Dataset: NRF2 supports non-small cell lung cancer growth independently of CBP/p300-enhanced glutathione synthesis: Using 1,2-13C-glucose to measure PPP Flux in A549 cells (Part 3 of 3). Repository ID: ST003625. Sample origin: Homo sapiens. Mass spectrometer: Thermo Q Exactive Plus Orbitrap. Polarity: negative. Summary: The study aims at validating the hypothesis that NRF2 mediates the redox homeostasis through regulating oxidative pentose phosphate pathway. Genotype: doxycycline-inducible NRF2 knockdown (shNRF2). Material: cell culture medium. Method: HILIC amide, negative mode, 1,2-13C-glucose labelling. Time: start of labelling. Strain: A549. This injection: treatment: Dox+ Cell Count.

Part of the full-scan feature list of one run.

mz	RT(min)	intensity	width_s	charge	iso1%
156.056	1.39	1.5e5	3	-	-
89.013	1.39	1.4e5	3	-	-
143.035	1.39	1.4e5	1	-	-
239.105	1.39	1.3e5	2	-	-
174.066	1.39	1.1e5	3	-	-
249.101	1.42	2.9e5	7	-	-
124.050	1.43	9.7e5	2	-	-
120.056	1.44	1.3e6	1	-	-
106.075	1.44	1.9e5	3	-	-
106.004	1.45	2.2e5	3	-	-
106.036	1.45	1.8e5	3	-	-
118.040	1.47	9.3e5	3	-	-
248.846	1.47	3.0e5	5	-	-
79.029	1.48	1.1e5	2	-	-
157.051	1.48	1.6e6	2	1	10
171.067	1.48	1.5e6	2	-	-
92.024	1.48	1.4e6	3	1	5
159.067	1.48	1.3e6	2	1	9
133.051	1.48	1.3e6	3	1	5
186.078	1.48	1.2e6	2	1	10
105.045	1.48	1.2e6	2	-	-
147.067	1.48	1.0e6	2	-	-
148.051	1.48	1.0e6	3	1	7
123.055	1.48	1.0e6	3	1	6
136.051	1.48	9.9e5	2	1	8
116.024	1.48	9.6e5	2	-	-
121.051	1.48	8.5e5	4	1	7
150.066	1.48	8.4e5	2	-	-
68.013	1.48	8.1e5	2	-	-
97.039	1.48	7.8e5	2	-	-
134.071	1.48	7.7e5	2	1	6
144.056	1.48	7.6e5	2	1	9
104.024	1.48	7.5e5	2	-	-
198.078	1.48	7.2e5	3	1	10
138.066	1.48	6.9e5	3	-	-
122.035	1.48	6.8e5	3	-	-
96.055	1.48	6.7e5	2	-	-
82.029	1.48	6.6e5	3	-	-
173.082	1.48	6.6e5	3	1	11
95.024	1.48	6.4e5	3	-	-
146.071	1.48	6.1e5	2	-	-
172.062	1.48	6.1e5	2	1	10
110.035	1.48	5.7e5	3	-	-
161.082	1.48	5.7e5	3	-	-
108.055	1.48	5.7e5	2	-	-
90.008	1.48	5.7e5	2	-	-
225.089	1.48	5.6e5	2	1	9
107.024	1.48	5.3e5	2	-	-
177.077	1.48	5.0e5	3	1	12
200.094	1.48	4.8e5	3	-	-
175.062	1.48	4.7e5	3	-	-
184.062	1.48	4.2e5	2	-	-
183.067	1.48	4.1e5	3	-	-
210.078	1.48	3.9e5	2	-	-
212.094	1.48	3.9e5	2	1	10
185.083	1.48	3.9e5	2	-	-
189.077	1.48	3.7e5	3	1	11
202.073	1.48	3.4e5	2	-	-
135.066	1.48	3.4e5	3	-	-
117.020	1.48	3.3e5	2	-	-
178.061	1.48	3.2e5	2	-	-
169.051	1.48	3.2e5	2	-	-
142.040	1.48	3.1e5	4	-	-
67.029	1.48	3.0e5	2	-	-
121.040	1.48	3.0e5	3	-	-
188.093	1.48	2.9e5	2	-	-
158.046	1.48	2.9e5	2	-	-
156.056	1.48	2.9e5	4	-	-
196.062	1.48	2.7e5	2	-	-
216.089	1.48	2.7e5	3	-	-
205.072	1.48	2.7e5	3	-	-
174.078	1.48	2.5e5	3	-	-
80.024	1.48	2.5e5	2	-	-
160.051	1.48	2.4e5	3	-	-
143.035	1.48	2.3e5	2	-	-
161.046	1.48	2.2e5	4	-	-
214.073	1.48	2.2e5	2	-	-
155.035	1.48	2.2e5	2	-	-
227.105	1.48	2.1e5	3	-	-
165.077	1.48	2.1e5	2	-	-
89.013	1.48	2.1e5	3	-	-
133.040	1.48	2.0e5	3	-	-
119.060	1.48	1.9e5	2	-	-
224.094	1.48	1.9e5	2	-	-
239.105	1.48	1.9e5	4	-	-
65.997	1.48	1.9e5	3	-	-
119.024	1.48	1.9e5	2	-	-
201.077	1.48	1.8e5	2	-	-
117.045	1.48	1.8e5	2	-	-
223.073	1.48	1.7e5	3	-	-
164.046	1.48	1.7e5	2	-	-
115.029	1.48	1.7e5	2	-	-
188.057	1.48	1.7e5	2	-	-
211.073	1.48	1.6e5	6	-	-
94.040	1.48	1.6e5	2	-	-
218.104	1.48	1.6e5	1	-	-
162.078	1.48	1.6e5	4	-	-
182.046	1.48	1.5e5	2	-	-
266.116	1.48	1.5e5	3	-	-
170.046	1.48	1.5e5	2	-	-
197.083	1.48	1.4e5	2	-	-
228.089	1.48	1.4e5	5	-	-
93.008	1.48	1.4e5	2	-	-
214.109	1.48	1.4e5	2	-	-
219.088	1.48	1.4e5	2	-	-
201.089	1.48	1.4e5	4	-	-
146.035	1.48	1.4e5	2	-	-
203.093	1.48	1.3e5	2	-	-
251.105	1.48	1.3e5	2	-	-
241.084	1.48	1.3e5	4	-	-
112.050	1.48	1.2e5	3	-	-
122.071	1.48	1.2e5	2	-	-
140.045	1.48	1.2e5	2	-	-
187.098	1.48	1.2e5	2	-	-
320.028	1.48	1.2e5	2	-	-
187.073	1.48	1.2e5	2	-	-
98.035	1.48	1.2e5	2	-	-
278.116	1.48	1.2e5	2	-	-
241.121	1.48	1.2e5	1	-	-
264.100	1.48	1.1e5	4	-	-
137.071	1.48	1.0e5	2	-	-
163.062	1.49	9.7e5	4	1	9
213.089	1.49	4.4e5	2	1	15
162.066	1.49	3.7e5	3	1	9
66.008	1.49	3.7e5	2	-	-
237.089	1.49	2.7e5	3	-	-
187.062	1.49	2.4e5	3	-	-
192.077	1.49	1.9e5	2	-	-
191.093	1.49	1.8e5	2	-	-
252.100	1.49	1.8e5	2	-	-
204.089	1.49	1.5e5	4	-	-
199.073	1.49	1.3e5	2	-	-
166.061	1.49	1.2e5	2	-	-
111.055	1.49	1.1e5	5	-	-
180.077	1.49	1.1e5	4	-	-
229.084	1.49	1.1e5	12	-	-
127.050	1.49	1.1e5	8	-	-
127.000	1.50	6.3e5	16	-	-
349.251	1.50	3.4e5	7	1	21
168.998	1.50	1.9e5	8	-	-
194.973	1.50	1.1e5	35	-	-
242.105	1.52	1.2e5	1	-	-
222.078	1.52	1.0e5	1	-	-
104.024	1.53	3.8e5	1	-	-
80.024	1.53	1.5e5	2	-	-
248.844	1.54	2.6e5	2	-	-
155.070	1.54	1.6e5	12	-	-
248.850	1.55	1.9e5	2	-	-
249.100	1.56	2.9e5	8	-	-
120.056	1.56	1.6e6	4	-	-
83.024	1.56	1.6e6	2	-	-
117.020	1.56	2.2e5	1	-	-
115.029	1.56	2.2e5	2	-	-
207.050	1.56	1.4e5	7	1	24
222.078	1.56	1.3e5	1	-	-
131.060	1.56	1.2e5	1	-	-
181.051	1.56	1.1e5	1	-	-
124.050	1.57	1.5e6	2	-	-
82.040	1.58	3.4e5	9	-	-
117.020	1.58	1.6e5	1	-	-
183.006	1.59	1.3e5	7	-	-
209.045	1.59	1.2e5	6	-	-
248.846	1.60	3.6e5	6	-	-
75.007	1.61	1.8e5	10	-	-
90.018	1.62	1.3e6	1	-	-
118.040	1.62	8.8e5	2	-	-
108.038	1.62	1.1e5	8	-	-
93.019	1.63	1.2e5	3	-	-
106.036	1.63	2.8e5	6	-	-
160.051	1.63	2.7e5	1	-	-
93.008	1.63	2.2e5	2	-	-
135.055	1.63	2.2e5	3	-	-
119.024	1.63	2.1e5	1	-	-
133.040	1.63	2.0e5	5	-	-
174.066	1.63	1.8e5	2	-	-
146.035	1.63	1.7e5	3	-	-
255.100	1.63	1.5e5	2	-	-
241.084	1.63	1.4e5	4	-	-
123.066	1.63	1.3e5	3	-	-
129.045	1.63	1.2e5	1	-	-
125.035	1.63	1.1e5	7	-	-
119.043	1.63	1.0e5	2	-	-
120.056	1.64	1.8e6	3	-	-
131.035	1.64	1.6e6	1	-	-
92.024	1.64	1.5e6	2	-	-
157.051	1.64	1.5e6	2	1	9
171.067	1.64	1.3e6	1	1	9
133.051	1.64	1.1e6	6	-	-
159.067	1.64	1.1e6	3	1	10
186.078	1.64	1.1e6	3	1	10
105.045	1.64	1.0e6	3	-	-
148.051	1.64	1.0e6	3	1	11
123.055	1.64	9.9e5	2	-	-
116.024	1.64	9.5e5	2	-	-
121.051	1.64	9.0e5	6	-	-
147.067	1.64	9.0e5	3	1	10
136.051	1.64	8.9e5	3	1	7
97.039	1.64	8.2e5	5	-	-
68.013	1.64	7.9e5	3	-	-
90.009	1.64	7.6e5	2	-	-
